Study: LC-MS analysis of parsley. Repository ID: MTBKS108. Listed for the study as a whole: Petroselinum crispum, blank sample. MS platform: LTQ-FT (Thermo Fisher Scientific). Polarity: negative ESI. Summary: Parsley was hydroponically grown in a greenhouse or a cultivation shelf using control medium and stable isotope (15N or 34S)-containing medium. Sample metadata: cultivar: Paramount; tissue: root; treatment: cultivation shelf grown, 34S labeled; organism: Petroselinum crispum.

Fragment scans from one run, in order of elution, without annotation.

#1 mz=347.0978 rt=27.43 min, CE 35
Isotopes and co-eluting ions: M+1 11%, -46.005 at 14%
301.1110 <100>

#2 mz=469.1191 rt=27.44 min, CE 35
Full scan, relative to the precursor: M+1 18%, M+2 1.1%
335.2522 <3>
341.2775 <2>
410.1942 <2>
425.1576 <45>
426.2368 <100>
452.2235 <3>

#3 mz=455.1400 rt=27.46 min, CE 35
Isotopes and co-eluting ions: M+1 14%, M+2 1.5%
339.3165 <13>
341.1406 <2>
369.1401 <5>
409.2076 <7>
411.2654 <100>

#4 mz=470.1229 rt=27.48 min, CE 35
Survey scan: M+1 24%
335.1837 <2>
424.2377 <2>
425.2793 <26>
426.2903 <100>

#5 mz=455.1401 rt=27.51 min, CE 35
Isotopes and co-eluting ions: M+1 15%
174.8649 <3>
277.1743 <2>
279.3301 <6>
337.3012 <5>
339.2454 <16>
340.3424 <3>
341.1519 <6>
359.1774 <4>
375.1862 <6>
379.2393 <5>
391.3173 <2>
409.0491 <35>
411.1734 <100>
437.3014 <4>

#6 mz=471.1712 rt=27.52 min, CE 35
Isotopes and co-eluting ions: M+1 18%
353.1984 <100>
425.0865 <2>
426.2425 <14>
427.2906 <9>

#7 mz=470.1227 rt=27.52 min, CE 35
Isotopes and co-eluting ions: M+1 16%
334.9648 <3>
341.1764 <5>
378.1754 <2>
410.1749 <3>
424.4626 <2>
425.2705 <18>
426.2875 <100>
434.2426 <2>
440.2514 <5>
452.3814 <3>

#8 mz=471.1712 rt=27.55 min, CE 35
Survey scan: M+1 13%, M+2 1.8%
353.2410 <100>
426.1788 <5>
427.2032 <6>

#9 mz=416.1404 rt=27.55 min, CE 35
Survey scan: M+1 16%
218.9327 <14>
232.8955 <69>
233.8643 <18>
235.8574 <14>
243.1543 <14>
276.1205 <14>
277.3069 <80>
286.9695 <14>
294.1203 <24>
299.1538 <16>
329.9493 <18>
371.4286 <41>
372.2621 <100>
398.1951 <74>

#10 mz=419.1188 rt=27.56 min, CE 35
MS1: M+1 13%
162.9104 <37>
179.0390 <18>
279.2570 <17>
301.0157 <23>
303.3120 <28>
333.1928 <23>
357.3280 <50>
360.2504 <19>
374.7368 <80>
375.3650 <100>
383.1886 <44>
387.9953 <40>
389.3528 <23>
401.1599 <57>

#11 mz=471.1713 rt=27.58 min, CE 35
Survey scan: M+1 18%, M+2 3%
353.2269 <100>
426.2253 <5>
427.3393 <5>

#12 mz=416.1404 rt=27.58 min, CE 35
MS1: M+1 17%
203.9473 <24>
260.2031 <28>
267.3216 <41>
277.1046 <100>
287.1782 <19>
293.9370 <33>
299.1122 <24>
354.1392 <39>
370.3168 <17>
372.1591 <75>
373.3891 <72>
397.2391 <49>
398.1517 <25>
406.7879 <23>

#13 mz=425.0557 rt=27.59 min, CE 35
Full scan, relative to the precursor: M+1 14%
163.0780 <4>
175.0372 <3>
180.9899 <7>
200.9400 <92>
207.1485 <4>
217.0717 <31>
244.9422 <17>
263.0606 <100>
321.1228 <17>
339.1581 <3>
343.1572 <13>
365.2264 <7>
406.2430 <3>
407.2027 <7>

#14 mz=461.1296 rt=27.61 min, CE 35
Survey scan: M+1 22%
161.0795 <4>
285.1766 <14>
417.3130 <100>
443.3001 <19>

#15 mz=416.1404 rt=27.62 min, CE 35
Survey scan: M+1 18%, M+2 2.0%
143.0132 <14>
277.2287 <36>
279.2135 <16>
295.3663 <7>
344.4065 <18>
349.6546 <39>
354.3840 <8>
356.1790 <15>
370.2322 <5>
397.3312 <100>
398.2721 <56>
406.9231 <12>

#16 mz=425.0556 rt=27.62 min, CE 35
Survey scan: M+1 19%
163.1102 <2>
180.9661 <4>
200.9980 <95>
207.0504 <3>
216.9847 <33>
244.9187 <12>
263.0158 <100>
321.2841 <13>
343.2534 <14>
365.2409 <5>
407.3569 <5>

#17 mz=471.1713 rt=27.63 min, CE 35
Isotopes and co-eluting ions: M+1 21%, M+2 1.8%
353.2440 <55>
354.1979 <100>
428.3412 <3>

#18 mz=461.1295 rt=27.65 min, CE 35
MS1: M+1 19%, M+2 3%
160.9471 <3>
285.1341 <13>
417.2240 <100>
443.2348 <18>

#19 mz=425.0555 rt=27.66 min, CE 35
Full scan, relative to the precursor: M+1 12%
181.1349 <8>
201.0085 <100>
217.0681 <37>
244.9774 <11>
247.0330 <2>
263.0616 <98>
321.1089 <14>
343.1830 <14>
365.1928 <4>
381.0016 <3>
407.2828 <3>

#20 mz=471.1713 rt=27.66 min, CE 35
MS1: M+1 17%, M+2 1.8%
353.1843 <45>
354.2648 <100>

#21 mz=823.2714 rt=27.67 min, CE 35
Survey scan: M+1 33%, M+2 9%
495.2974 <12>
505.9225 <15>
513.2397 <9>
551.2717 <16>
601.2501 <13>
648.5329 <13>
661.2890 <17>
689.7010 <9>
727.8162 <26>
736.6337 <19>
750.5393 <11>
793.5566 <100>
804.2946 <9>
805.4362 <55>

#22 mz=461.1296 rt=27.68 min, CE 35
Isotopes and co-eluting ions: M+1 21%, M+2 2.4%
161.0403 <4>
285.0681 <17>
417.1949 <100>
443.1903 <20>

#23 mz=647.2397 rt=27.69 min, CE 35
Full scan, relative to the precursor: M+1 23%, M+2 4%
207.0125 <12>
221.1416 <7>
248.8004 <14>
325.1072 <7>
353.2602 <100>
439.2449 <8>
469.7103 <8>
515.2961 <9>
518.5916 <17>
551.4950 <7>
570.7009 <9>
603.5312 <9>
628.8069 <17>
629.6249 <10>

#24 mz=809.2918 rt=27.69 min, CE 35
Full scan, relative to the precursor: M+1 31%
514.2743 <12>
550.2253 <37>
588.2081 <9>
589.2358 <21>
598.1991 <15>
602.2087 <15>
649.3970 <18>
678.9726 <29>
693.6075 <39>
694.6461 <32>
701.7652 <100>
736.6302 <50>

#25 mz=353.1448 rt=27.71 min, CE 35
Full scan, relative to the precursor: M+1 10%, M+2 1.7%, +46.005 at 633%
161.0238 <9>
221.0881 <100>
222.0965 <15>

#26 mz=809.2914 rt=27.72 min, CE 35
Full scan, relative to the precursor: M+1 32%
411.4736 <23>
486.2689 <14>
508.2515 <20>
585.8476 <21>
587.3181 <27>
677.2806 <100>
679.6596 <14>
689.3638 <30>
721.1985 <36>
727.4780 <57>
765.4052 <73>
772.0208 <23>
790.6805 <19>
791.4844 <49>

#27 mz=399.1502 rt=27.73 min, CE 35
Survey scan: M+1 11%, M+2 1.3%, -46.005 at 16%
353.2442 <15>
354.4030 <10>
355.2258 <100>

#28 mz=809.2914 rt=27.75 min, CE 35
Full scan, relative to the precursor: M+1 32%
440.9792 <23>
456.0518 <30>
522.8648 <51>
566.0582 <27>
568.5464 <28>
616.6403 <36>
667.5874 <34>
718.8896 <39>
720.3795 <25>
723.8249 <54>
724.4847 <100>
766.4581 <50>
791.6407 <38>
792.8466 <35>

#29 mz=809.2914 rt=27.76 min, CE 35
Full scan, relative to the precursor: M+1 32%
227.0027 <50>
369.2777 <54>
411.1688 <83>
445.4446 <42>
522.3717 <81>
526.4848 <67>
539.4658 <76>
589.5621 <33>
646.8780 <19>
661.8271 <15>
765.0699 <16>
786.9717 <100>
790.4078 <41>
791.2740 <45>

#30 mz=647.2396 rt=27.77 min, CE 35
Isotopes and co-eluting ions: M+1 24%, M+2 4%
248.8970 <13>
275.1526 <3>
351.1479 <6>
353.2360 <100>
394.3357 <4>
431.1342 <3>
514.1686 <7>
552.5432 <5>
561.2705 <3>
602.3690 <11>
603.5350 <8>
616.3295 <33>
629.1852 <7>
638.5729 <3>

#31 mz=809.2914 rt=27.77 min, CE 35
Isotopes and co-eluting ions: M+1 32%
515.2514 <20>
538.4098 <7>
584.3318 <26>
589.6386 <11>
626.3428 <8>
648.3531 <13>
673.6473 <28>
722.0821 <36>
724.3266 <100>
756.5920 <38>
763.9181 <15>
765.3317 <43>
766.1850 <23>
792.6623 <39>

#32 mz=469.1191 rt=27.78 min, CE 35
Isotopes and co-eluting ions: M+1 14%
289.2200 <2>
341.1646 <4>
423.1562 <7>
425.2411 <100>
451.3648 <3>

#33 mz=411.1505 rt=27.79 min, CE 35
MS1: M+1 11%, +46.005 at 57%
351.2861 <33>
369.2603 <100>

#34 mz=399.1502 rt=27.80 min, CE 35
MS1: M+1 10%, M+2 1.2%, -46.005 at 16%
353.2003 <100>

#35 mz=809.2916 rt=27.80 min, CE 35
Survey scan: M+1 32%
439.1020 <8>
508.4099 <27>
515.4159 <24>
562.3771 <20>
618.2253 <23>
632.2734 <12>
677.3788 <34>
687.5278 <8>
724.3414 <100>
728.3903 <11>
765.3817 <19>
766.1927 <8>
791.9135 <10>
792.5538 <18>

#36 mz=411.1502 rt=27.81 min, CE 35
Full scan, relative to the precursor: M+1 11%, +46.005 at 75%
207.1524 <3>
351.1723 <31>
369.2047 <100>

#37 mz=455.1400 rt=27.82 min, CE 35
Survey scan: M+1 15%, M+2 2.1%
273.9601 <8>
279.2341 <17>
280.2946 <5>
326.1883 <5>
339.1760 <6>
340.1850 <16>
341.2698 <25>
351.2014 <4>
394.3457 <7>
410.2679 <6>
412.1944 <100>
421.4830 <4>
438.3479 <11>
439.2115 <11>

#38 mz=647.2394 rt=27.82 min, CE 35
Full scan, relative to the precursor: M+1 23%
293.7920 <42>
353.2086 <19>
354.3571 <100>
478.0071 <28>
480.9694 <19>
527.0386 <25>
558.4131 <20>
562.2487 <31>
586.5917 <38>
604.1484 <58>
626.3427 <59>
629.0699 <40>
630.4315 <48>
639.6439 <39>

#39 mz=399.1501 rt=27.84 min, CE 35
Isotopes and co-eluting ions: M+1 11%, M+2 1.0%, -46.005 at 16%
353.1995 <100>

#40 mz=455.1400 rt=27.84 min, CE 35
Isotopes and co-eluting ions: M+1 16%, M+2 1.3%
339.2715 <7>
393.1378 <2>
409.2115 <2>
411.1439 <100>
437.4217 <2>

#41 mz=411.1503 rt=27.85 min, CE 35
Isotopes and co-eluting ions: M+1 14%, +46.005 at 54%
207.0904 <2>
351.1329 <34>
369.1906 <100>

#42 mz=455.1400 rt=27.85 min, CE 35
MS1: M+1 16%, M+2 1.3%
138.0633 <4>
315.2364 <3>
332.9859 <3>
340.2157 <19>
349.7496 <3>
370.0330 <5>
385.1795 <5>
394.1557 <3>
396.1193 <8>
410.1053 <10>
411.0906 <4>
412.2693 <100>
434.6822 <4>
437.9462 <5>

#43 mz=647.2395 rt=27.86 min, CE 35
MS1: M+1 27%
249.9684 <33>
306.3170 <48>
353.2850 <85>
410.4987 <61>
483.0246 <30>
530.1419 <32>
561.8577 <80>
570.5743 <37>
586.0472 <29>
602.1918 <81>
602.8152 <36>
603.8239 <100>
604.6397 <95>
630.9612 <41>

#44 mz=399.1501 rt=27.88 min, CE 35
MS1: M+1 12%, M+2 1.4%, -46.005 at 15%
353.2063 <100>

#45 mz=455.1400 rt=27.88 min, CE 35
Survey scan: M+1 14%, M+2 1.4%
339.2585 <6>
369.0643 <3>
408.1404 <2>
409.1815 <6>
411.2098 <100>
437.2268 <3>

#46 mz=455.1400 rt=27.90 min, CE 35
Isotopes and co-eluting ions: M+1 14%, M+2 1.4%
144.9283 <4>
174.9259 <7>
291.2665 <4>
307.1356 <3>
313.3055 <2>
332.8978 <2>
341.4094 <4>
351.0706 <3>
364.3141 <3>
367.9778 <4>
396.1174 <6>
412.0776 <100>
412.8818 <3>
438.1293 <10>

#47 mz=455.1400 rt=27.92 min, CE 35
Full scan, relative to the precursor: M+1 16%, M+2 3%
160.9331 <3>
273.2162 <3>
333.1458 <4>
339.2546 <8>
357.2349 <2>
369.2744 <4>
379.2042 <2>
395.3548 <4>
408.1956 <2>
409.0962 <9>
411.2466 <100>
435.3386 <2>
437.1521 <13>

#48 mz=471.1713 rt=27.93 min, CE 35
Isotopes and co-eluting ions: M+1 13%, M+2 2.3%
353.2039 <100>

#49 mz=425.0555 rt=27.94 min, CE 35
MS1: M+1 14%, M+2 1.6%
181.1073 <4>
201.0175 <82>
202.0122 <8>
217.0102 <30>
218.0508 <3>
244.9385 <17>
263.0150 <100>
264.0413 <11>
343.1514 <8>
344.1674 <2>

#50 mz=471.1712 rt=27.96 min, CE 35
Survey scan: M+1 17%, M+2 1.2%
353.2189 <100>

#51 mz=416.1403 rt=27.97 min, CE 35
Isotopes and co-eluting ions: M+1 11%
217.9681 <55>
293.0065 <56>
295.9430 <93>
298.9013 <78>
306.1346 <34>
326.0883 <38>
329.3645 <100>
349.6704 <83>
354.2435 <52>
355.1749 <93>
373.1398 <51>
376.9656 <35>
397.1923 <36>
398.3461 <54>

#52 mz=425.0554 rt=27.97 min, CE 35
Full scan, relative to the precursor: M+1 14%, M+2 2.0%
181.0432 <5>
201.0275 <88>
202.0485 <9>
217.0300 <31>
218.1236 <3>
244.9386 <18>
263.0425 <100>
264.1067 <13>
305.1304 <2>
343.2169 <8>
381.1233 <2>

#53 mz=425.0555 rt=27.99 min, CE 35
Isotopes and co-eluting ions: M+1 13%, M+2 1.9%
181.1167 <4>
200.9739 <100>
217.0567 <35>
244.8941 <20>
261.0829 <2>
263.0352 <100>
305.0857 <3>
343.2043 <9>
381.1920 <3>

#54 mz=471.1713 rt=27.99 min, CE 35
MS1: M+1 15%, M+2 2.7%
353.2148 <100>

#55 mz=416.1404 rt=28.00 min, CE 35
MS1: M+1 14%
128.0654 <75>
266.0534 <61>
267.1255 <88>
299.2731 <100>
301.2271 <67>
301.9634 <19>
308.1086 <35>
328.0351 <37>
349.8286 <39>
397.4073 <95>
398.2556 <98>

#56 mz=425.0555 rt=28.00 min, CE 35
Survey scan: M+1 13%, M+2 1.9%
181.0820 <5>
201.0137 <86>
202.0957 <16>
216.9896 <30>
218.0875 <6>
244.9399 <17>
245.9867 <3>
262.9855 <100>
264.0255 <21>
343.2398 <5>
344.2889 <4>
381.1342 <3>

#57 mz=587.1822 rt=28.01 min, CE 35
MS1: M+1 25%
483.1926 <10>
501.3453 <6>
543.1932 <100>

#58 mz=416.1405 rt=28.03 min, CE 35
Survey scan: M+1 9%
176.1653 <5>
196.1311 <22>
210.1102 <12>
253.3159 <16>
254.1819 <29>
262.9366 <12>
272.2946 <28>
274.0614 <11>
294.0437 <28>
296.0673 <40>
300.2817 <37>
329.7408 <15>
370.9429 <11>
398.3367 <100>

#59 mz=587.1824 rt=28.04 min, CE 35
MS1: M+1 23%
483.2892 <10>
501.2239 <5>
543.1758 <100>

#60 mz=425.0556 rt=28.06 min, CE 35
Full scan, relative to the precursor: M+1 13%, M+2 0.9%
181.0800 <4>
200.9834 <80>
217.0343 <32>
245.0137 <15>
260.9754 <2>
263.0762 <100>
305.1343 <3>
343.1678 <8>

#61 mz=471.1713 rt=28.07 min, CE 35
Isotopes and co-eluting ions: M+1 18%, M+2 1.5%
343.2462 <3>
353.2354 <100>
354.2613 <95>
357.3774 <2>
427.4945 <2>
453.2670 <3>
454.4929 <4>

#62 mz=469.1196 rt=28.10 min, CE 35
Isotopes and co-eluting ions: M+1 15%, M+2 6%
336.2346 <2>
341.2022 <3>
423.2109 <5>
425.2853 <100>
451.3953 <5>

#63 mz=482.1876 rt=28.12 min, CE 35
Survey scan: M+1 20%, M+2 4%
195.9320 <8>
350.1854 <18>
353.1959 <79>
366.2807 <21>
368.0803 <5>
384.1317 <8>
394.0833 <47>
395.1830 <17>
402.1552 <6>
412.1935 <30>
436.0876 <5>
438.2720 <35>
446.2502 <22>
464.0636 <100>

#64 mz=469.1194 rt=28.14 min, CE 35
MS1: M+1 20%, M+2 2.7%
341.2631 <5>
423.1875 <3>
425.1696 <100>

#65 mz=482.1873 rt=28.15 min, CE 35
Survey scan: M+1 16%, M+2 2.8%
321.9593 <11>
350.1025 <19>
353.2335 <90>
366.3459 <13>
368.1809 <13>
394.0725 <63>
395.3485 <18>
412.2126 <33>
428.0985 <18>
436.1247 <10>
438.3029 <18>
446.1411 <13>
463.3102 <16>
464.1621 <100>

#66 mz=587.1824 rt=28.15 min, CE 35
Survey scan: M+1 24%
483.2729 <11>
501.3514 <5>
543.2919 <100>

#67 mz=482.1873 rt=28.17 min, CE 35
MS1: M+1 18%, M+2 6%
296.0807 <10>
324.2332 <9>
350.0581 <27>
353.2171 <42>
366.1530 <10>
394.1387 <41>
395.2519 <11>
412.3033 <31>
428.1465 <15>
435.5259 <9>
438.2470 <31>
445.9254 <16>
463.4118 <18>
464.1862 <100>

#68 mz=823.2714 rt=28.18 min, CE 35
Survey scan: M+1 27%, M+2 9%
371.2370 <25>
437.0912 <19>
469.0314 <55>
486.9997 <16>
613.3051 <38>
641.3458 <9>
736.5446 <33>
743.2087 <29>
749.2593 <14>
761.0042 <87>
764.3297 <9>
790.4161 <40>
793.4675 <62>
800.5900 <100>

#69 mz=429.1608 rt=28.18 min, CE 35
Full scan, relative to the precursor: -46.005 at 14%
201.0521 <46>
259.1421 <22>
263.1053 <29>
267.2554 <42>
283.1619 <35>
339.3860 <19>
344.8159 <23>
355.1560 <16>
383.3359 <100>
385.0941 <21>
393.1003 <43>
395.1086 <82>
399.3061 <15>
411.1027 <42>

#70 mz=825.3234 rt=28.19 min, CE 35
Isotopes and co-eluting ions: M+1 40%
471.1992 <41>
481.9699 <37>
689.1767 <46>
706.7956 <26>
760.7029 <100>
781.3427 <42>
789.1036 <83>
807.4442 <15>

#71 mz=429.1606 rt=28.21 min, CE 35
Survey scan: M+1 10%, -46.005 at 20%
193.1066 <39>
202.1520 <15>
265.3257 <14>
291.1645 <11>
314.3117 <9>
341.1357 <32>
353.2214 <15>
367.0910 <13>
383.1517 <100>
385.2974 <41>
396.9084 <9>
400.9261 <18>
410.2591 <10>
411.1517 <51>

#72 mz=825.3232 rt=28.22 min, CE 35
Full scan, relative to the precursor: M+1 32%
393.2677 <100>
471.7700 <64>
500.5263 <14>
522.3253 <26>
523.1572 <17>
590.8127 <16>
648.8083 <14>
661.4079 <36>
663.2522 <16>
671.4329 <60>
781.2891 <44>
806.4318 <88>
807.6082 <52>
815.5856 <82>

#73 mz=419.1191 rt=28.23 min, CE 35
194.0122 <11>
213.2209 <19>
254.2610 <9>
256.0869 <14>
277.0080 <12>
279.3213 <9>
301.1985 <29>
323.2802 <9>
331.1807 <10>
357.1490 <13>
373.0871 <11>
375.2301 <100>
383.0453 <28>
401.2286 <12>

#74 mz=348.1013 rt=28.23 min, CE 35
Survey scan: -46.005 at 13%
301.2336 <26>
302.1415 <100>

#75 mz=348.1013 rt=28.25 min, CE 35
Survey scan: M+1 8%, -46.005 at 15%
301.1190 <29>
302.2141 <100>

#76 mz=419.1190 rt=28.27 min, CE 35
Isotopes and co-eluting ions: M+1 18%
138.8696 <6>
279.0111 <9>
301.1878 <100>
330.8951 <21>
333.1335 <14>
337.1728 <7>
338.9513 <8>
357.0584 <51>
373.2127 <52>
374.0901 <8>
375.1800 <54>
383.2202 <42>
401.0930 <29>
402.8134 <6>

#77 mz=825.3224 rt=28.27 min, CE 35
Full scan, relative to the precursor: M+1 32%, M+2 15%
411.3660 <100>
453.5314 <8>
471.4263 <77>
504.3470 <25>
530.9621 <21>
597.7493 <6>
711.0594 <20>
717.2503 <68>
718.9815 <44>
777.6707 <18>
780.5193 <22>
781.1375 <11>
794.7537 <14>
807.3029 <73>

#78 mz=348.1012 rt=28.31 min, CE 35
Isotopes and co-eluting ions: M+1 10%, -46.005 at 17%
301.1738 <26>
302.1325 <100>

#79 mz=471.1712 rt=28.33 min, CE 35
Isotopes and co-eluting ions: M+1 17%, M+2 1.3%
156.9383 <4>
158.9873 <2>
160.9861 <8>
174.9393 <8>
295.1819 <14>
353.1958 <100>
409.2628 <4>
411.2477 <24>
425.2567 <3>
427.2967 <24>
433.2601 <11>
435.2672 <7>
453.2654 <37>

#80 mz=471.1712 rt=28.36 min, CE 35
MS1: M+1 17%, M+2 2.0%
156.9421 <7>
160.9431 <10>
173.0193 <5>
174.9585 <22>
295.2109 <26>
353.2865 <100>
384.7165 <6>
386.8181 <6>
409.3615 <14>
411.3059 <49>
427.2918 <44>
433.2279 <32>
435.3741 <20>
453.2235 <67>

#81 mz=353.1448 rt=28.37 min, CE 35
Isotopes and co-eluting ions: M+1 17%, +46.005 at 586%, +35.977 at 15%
161.0002 <8>
221.0823 <100>
293.1561 <2>

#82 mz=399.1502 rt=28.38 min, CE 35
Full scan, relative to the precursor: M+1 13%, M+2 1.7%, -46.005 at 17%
242.9615 <4>
244.0832 <4>
354.2249 <100>

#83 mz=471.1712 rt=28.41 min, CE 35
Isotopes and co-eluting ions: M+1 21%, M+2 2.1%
157.0995 <9>
161.0634 <12>
174.9630 <15>
295.1714 <30>
337.2736 <8>
353.2803 <67>
391.2986 <7>
409.2663 <8>
411.2865 <45>
427.2024 <40>
433.2815 <100>
434.2400 <8>
435.2319 <15>
453.2538 <56>

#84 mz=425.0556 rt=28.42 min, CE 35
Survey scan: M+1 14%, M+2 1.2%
181.1072 <5>
201.0299 <90>
217.0798 <33>
244.9011 <16>
261.0522 <3>
263.0117 <100>
305.1027 <3>
343.2188 <8>

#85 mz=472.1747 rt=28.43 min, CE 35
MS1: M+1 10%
156.9663 <19>
161.0421 <25>
174.9278 <45>
295.2027 <69>
353.1905 <23>
409.2592 <24>
411.1389 <81>
412.2260 <15>
428.3475 <16>
433.2527 <74>
434.1942 <36>
435.2175 <18>
453.1972 <100>
454.2350 <28>

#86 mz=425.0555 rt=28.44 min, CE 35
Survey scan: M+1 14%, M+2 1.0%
181.0769 <5>
201.0574 <90>
217.0953 <30>
244.9218 <15>
263.0126 <100>
305.1101 <2>
343.1619 <10>

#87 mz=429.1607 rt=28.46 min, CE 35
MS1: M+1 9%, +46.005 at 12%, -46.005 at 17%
383.1975 <100>

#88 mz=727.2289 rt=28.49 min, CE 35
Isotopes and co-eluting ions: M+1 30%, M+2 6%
292.8070 <2>
301.0507 <2>
433.3101 <100>
667.2886 <8>
709.2174 <4>

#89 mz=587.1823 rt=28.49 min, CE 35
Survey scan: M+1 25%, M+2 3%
483.3193 <6>
501.3620 <5>
543.2736 <100>

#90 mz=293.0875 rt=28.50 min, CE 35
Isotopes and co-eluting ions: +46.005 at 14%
128.0694 <6>
129.1318 <7>
150.9574 <6>
164.0592 <15>
189.1335 <4>
207.2341 <7>
210.9913 <5>
221.1448 <15>
230.9843 <14>
247.2123 <23>
248.9857 <41>
257.1422 <13>
264.2932 <3>
275.1556 <100>

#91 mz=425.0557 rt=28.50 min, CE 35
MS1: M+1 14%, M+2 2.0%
181.0777 <5>
201.0660 <89>
216.9768 <31>
244.9331 <15>
260.9747 <2>
263.0911 <100>
343.1517 <13>
381.1459 <5>
